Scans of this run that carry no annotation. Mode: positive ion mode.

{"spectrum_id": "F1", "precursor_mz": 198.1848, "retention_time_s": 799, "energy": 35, "mz_array": [57.890,66.962,71.034,71.975,78.947,80.925,82.960,84.877,85.871,92.999,94.952,95.973,97.041,99.125,99.996,106.900,109.085,109.997,111.046,114.033,115.967,121.013,123.114,125.073,128.088,134.956,137.115,138.119,139.064,140.031,142.155,156.053,156.959,163.119,180.196,181.127], "intensity_array": [34,119,96,216,208,557,824,42,185,446,455,80,999,43,279,569,119,39,371,228,36,406,36,181,249,57,39,55,82,54,102,142,146,158,221,65]}

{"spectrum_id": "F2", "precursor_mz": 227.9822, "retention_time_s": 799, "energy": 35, "mz_array": [186.827,191.079,209.160,210.049,211.204], "intensity_array": [999,36,52,67,22]}

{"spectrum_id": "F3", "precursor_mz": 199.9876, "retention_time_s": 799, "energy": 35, "mz_array": [98.030,110.955,158.972,183.150], "intensity_array": [24,33,999,56]}

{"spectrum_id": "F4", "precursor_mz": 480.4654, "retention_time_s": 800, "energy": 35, "mz_array": [281.937,306.077,420.832,433.833,438.684,439.796,451.408,462.134,464.850], "intensity_array": [329,132,117,146,404,999,147,147,252]}

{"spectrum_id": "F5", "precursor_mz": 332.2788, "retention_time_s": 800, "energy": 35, "mz_array": [84.948,95.009,140.937,224.065,229.157,238.946,247.001,253.152,268.806,271.914,273.011,286.075,286.922,287.781,289.907,290.915,313.845,314.932,317.126,318.219,320.891], "intensity_array": [35,33,110,96,62,33,57,59,45,45,255,96,121,67,127,169,999,130,24,87,70]}

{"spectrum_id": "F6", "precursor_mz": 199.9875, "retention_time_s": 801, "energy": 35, "mz_array": [83.018,97.005,158.953,182.023,183.081], "intensity_array": [20,21,999,33,77]}

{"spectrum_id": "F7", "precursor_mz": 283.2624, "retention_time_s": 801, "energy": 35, "mz_array": [80.954,83.073,93.042,94.954,97.020,107.108,108.994,111.113,121.040,123.066,135.007,149.089,151.125,155.172,163.163,165.017,169.150,170.909,177.124,183.084,185.142,191.146,199.151,213.173,227.161,237.153,247.178,265.147,267.116], "intensity_array": [62,21,33,167,66,20,78,29,53,95,148,98,52,24,72,51,40,31,99,22,21,73,35,38,54,38,333,999,136]}

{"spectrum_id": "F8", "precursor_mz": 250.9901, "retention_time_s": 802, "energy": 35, "mz_array": [116.957,180.095,190.850,193.227,195.191,204.964,207.087,208.999,210.061,230.174,232.919,234.988,236.033], "intensity_array": [88,24,33,23,21,103,37,53,53,32,999,36,74]}

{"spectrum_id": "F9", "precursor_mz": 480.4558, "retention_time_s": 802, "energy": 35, "mz_array": [318.906,382.242,392.979,417.081,433.716,435.031,438.101,444.885,462.013,464.849], "intensity_array": [283,419,162,283,925,370,238,206,999,193]}

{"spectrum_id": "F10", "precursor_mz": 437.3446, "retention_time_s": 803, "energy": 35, "mz_array": [278.929,391.393,392.110,395.737,408.669,419.772,421.062], "intensity_array": [42,345,999,21,32,39,24]}

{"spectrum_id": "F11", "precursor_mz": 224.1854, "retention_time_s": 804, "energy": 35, "mz_array": [165.148,177.959,182.888,204.073,207.020,208.040,210.193], "intensity_array": [21,65,999,20,977,309,33]}

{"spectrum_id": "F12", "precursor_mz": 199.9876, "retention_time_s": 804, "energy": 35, "mz_array": [68.970,82.924,97.066,110.938,158.948,181.049,182.050,182.971], "intensity_array": [20,25,25,24,999,35,29,125]}

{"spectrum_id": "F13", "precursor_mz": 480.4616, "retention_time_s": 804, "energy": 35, "mz_array": [301.846,333.130,368.072,395.799,420.823,456.830,462.122,463.483], "intensity_array": [482,575,294,230,417,341,999,341]}

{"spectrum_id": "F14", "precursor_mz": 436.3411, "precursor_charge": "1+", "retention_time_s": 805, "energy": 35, "mz_array": [148.961,391.178], "intensity_array": [35,999]}

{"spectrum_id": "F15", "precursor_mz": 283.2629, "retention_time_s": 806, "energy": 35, "mz_array": [81.037,82.966,90.967,92.989,94.966,97.060,107.025,109.054,111.061,121.027,122.985,126.853,135.029,137.127,149.048,151.129,153.094,163.212,165.118,169.024,171.060,177.186,183.176,191.050,195.053,213.159,227.155,239.107,241.031,242.023,247.203,265.218,266.211,267.058,267.938,269.181], "intensity_array": [48,24,23,29,186,45,44,117,30,102,151,25,154,27,179,47,24,90,40,40,68,43,49,62,39,24,32,25,58,97,550,999,52,89,29,29]}

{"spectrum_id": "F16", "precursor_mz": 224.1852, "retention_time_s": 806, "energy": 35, "mz_array": [165.059,182.883,196.099,200.788,206.217,207.088,208.105,209.954], "intensity_array": [27,999,21,35,69,959,263,27]}

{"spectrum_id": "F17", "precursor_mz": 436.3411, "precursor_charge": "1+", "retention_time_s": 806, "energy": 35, "mz_array": [299.890,338.234,363.080,391.178,392.052,392.692,418.394], "intensity_array": [29,29,30,348,999,31,36]}

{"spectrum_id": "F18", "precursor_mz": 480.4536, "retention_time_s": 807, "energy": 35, "mz_array": [365.696,417.494,434.112,435.130,438.950,441.929,449.662,453.258,461.895,462.962,478.217], "intensity_array": [194,197,239,365,205,147,205,228,999,537,320]}

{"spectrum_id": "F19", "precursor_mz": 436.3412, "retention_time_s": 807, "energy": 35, "mz_array": [391.001], "intensity_array": [999]}

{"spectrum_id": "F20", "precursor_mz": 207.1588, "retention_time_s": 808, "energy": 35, "mz_array": [88.877,100.965,106.967,133.040,144.942,151.042,160.898,163.162,165.931,179.055,189.121,191.000], "intensity_array": [237,32,32,443,280,999,31,25,44,27,100,37]}

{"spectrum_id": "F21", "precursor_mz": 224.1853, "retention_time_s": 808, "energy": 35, "mz_array": [178.048,179.875,182.818,200.785,206.235,207.075,208.022], "intensity_array": [80,29,999,85,90,957,328]}

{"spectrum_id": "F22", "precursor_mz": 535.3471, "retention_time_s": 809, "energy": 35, "mz_array": [264.944,267.162,281.153,516.971,519.261], "intensity_array": [47,198,396,45,999]}

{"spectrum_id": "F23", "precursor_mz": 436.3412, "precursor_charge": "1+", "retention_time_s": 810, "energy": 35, "mz_array": [390.927,418.132], "intensity_array": [999,24]}

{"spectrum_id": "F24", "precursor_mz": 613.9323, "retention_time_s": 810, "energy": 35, "mz_array": [357.190,358.046,374.378,591.095,597.481], "intensity_array": [551,999,302,345,563]}

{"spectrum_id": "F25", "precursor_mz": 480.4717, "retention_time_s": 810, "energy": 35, "mz_array": [256.940,367.000,422.033,434.765,436.902,439.857,442.909,445.055,461.813,462.821], "intensity_array": [138,54,49,112,79,138,68,49,999,143]}

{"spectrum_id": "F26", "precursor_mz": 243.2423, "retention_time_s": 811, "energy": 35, "mz_array": [94.968,98.913,134.928,149.920,171.144,173.011,185.118,196.801,198.207,201.112,201.919,215.235,225.095,226.092,233.009], "intensity_array": [32,27,72,25,69,67,38,37,999,141,124,20,356,64,24]}

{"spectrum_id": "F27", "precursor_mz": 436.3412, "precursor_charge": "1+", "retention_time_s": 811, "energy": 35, "mz_array": [280.076,373.240,390.877,392.174,418.878,422.778], "intensity_array": [37,24,168,999,93,25]}

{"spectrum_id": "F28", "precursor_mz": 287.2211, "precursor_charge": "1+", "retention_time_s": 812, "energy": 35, "mz_array": [95.057,99.037,110.984,120.950,123.085,123.967,161.006,162.992,171.200,174.942,176.145,176.878,188.839,191.205,199.142,201.187,203.128,204.986,212.839,215.100,217.210,222.931,225.063,225.743,227.112,228.979,230.978,241.095,246.032,249.172,251.079,264.987,268.117,269.151,270.017,270.798], "intensity_array": [220,40,157,162,103,50,319,278,49,311,93,85,58,53,610,76,58,44,58,398,229,177,896,44,40,238,41,77,402,53,135,78,190,999,178,160]}

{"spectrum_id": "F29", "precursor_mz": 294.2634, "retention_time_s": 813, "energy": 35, "mz_array": [172.929,249.137,253.004,276.063], "intensity_array": [27,999,29,41]}

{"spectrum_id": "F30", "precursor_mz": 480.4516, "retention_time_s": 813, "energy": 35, "mz_array": [262.848,346.078,380.135,424.811,434.043,435.165,438.171,461.900,463.392], "intensity_array": [431,138,265,164,138,352,279,999,371]}

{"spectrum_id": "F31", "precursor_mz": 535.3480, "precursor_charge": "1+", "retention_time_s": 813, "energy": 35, "mz_array": [248.956,267.047,281.148,298.281,516.530,519.354], "intensity_array": [28,160,556,38,24,999]}

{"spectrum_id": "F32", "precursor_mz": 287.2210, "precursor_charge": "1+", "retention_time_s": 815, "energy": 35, "mz_array": [98.864,104.992,107.043,109.019,110.954,124.921,129.164,131.075,135.119,147.115,156.954,160.885,171.096,174.953,187.060,189.166,190.994,198.213,199.240,201.048,202.020,206.879,213.167,222.915,225.033,226.962,229.172,231.038,241.113,242.090,245.286,246.031,269.090,270.078,270.876,273.023], "intensity_array": [100,46,48,115,102,109,79,49,187,63,112,109,69,431,510,135,42,85,220,36,87,115,109,412,999,189,78,76,336,36,146,107,857,223,123,67]}

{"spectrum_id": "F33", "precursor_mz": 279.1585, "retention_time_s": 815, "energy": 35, "mz_array": [94.990,149.009,166.987,204.828,234.975,242.988,261.255], "intensity_array": [21,259,87,999,26,21,146]}

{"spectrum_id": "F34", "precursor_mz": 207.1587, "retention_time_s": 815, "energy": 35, "mz_array": [88.990,106.954,118.987,122.891,133.041,137.075,144.974,151.077,161.030,179.065,189.081,191.114], "intensity_array": [240,45,25,30,555,29,377,999,47,36,89,25]}

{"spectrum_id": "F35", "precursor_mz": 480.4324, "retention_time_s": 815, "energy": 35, "mz_array": [195.214,264.051,379.882,382.686,390.347,416.688,433.813,434.899,435.853,449.028,452.899,457.698,461.891,462.893], "intensity_array": [171,163,379,99,98,171,597,217,117,243,162,117,388,999]}

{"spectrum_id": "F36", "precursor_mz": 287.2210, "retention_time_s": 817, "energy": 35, "mz_array": [95.053,122.978,125.094,130.977,145.089,149.070,156.948,160.841,162.852,175.107,177.163,189.218,196.858,199.102,200.955,202.000,205.229,213.075,217.261,222.923,224.093,224.907,229.022,240.007,243.139,243.914,244.920,245.981,246.719,256.930,269.134,270.279,270.938], "intensity_array": [67,47,128,74,65,60,66,29,52,166,133,66,34,396,84,50,54,29,213,170,45,175,126,32,32,55,30,289,92,55,999,262,34]}

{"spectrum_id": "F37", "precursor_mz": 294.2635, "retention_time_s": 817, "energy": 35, "mz_array": [172.854,249.015,252.909,275.974], "intensity_array": [22,999,30,42]}

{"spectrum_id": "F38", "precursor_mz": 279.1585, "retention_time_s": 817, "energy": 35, "mz_array": [148.878,167.115,204.821,206.939,221.090,233.130,237.816,243.172,261.049], "intensity_array": [335,73,999,27,22,29,182,34,138]}

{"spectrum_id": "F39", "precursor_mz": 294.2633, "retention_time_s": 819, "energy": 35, "mz_array": [172.934,249.166,252.988,275.830], "intensity_array": [32,999,44,32]}

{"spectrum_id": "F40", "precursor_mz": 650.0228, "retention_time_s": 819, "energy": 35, "mz_array": [569.797,632.250], "intensity_array": [999,570]}

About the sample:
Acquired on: LTQ-FT (Thermo Fisher Scientific)
Sample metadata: blank injection
Study: LC-MS analysis of parsley
Repository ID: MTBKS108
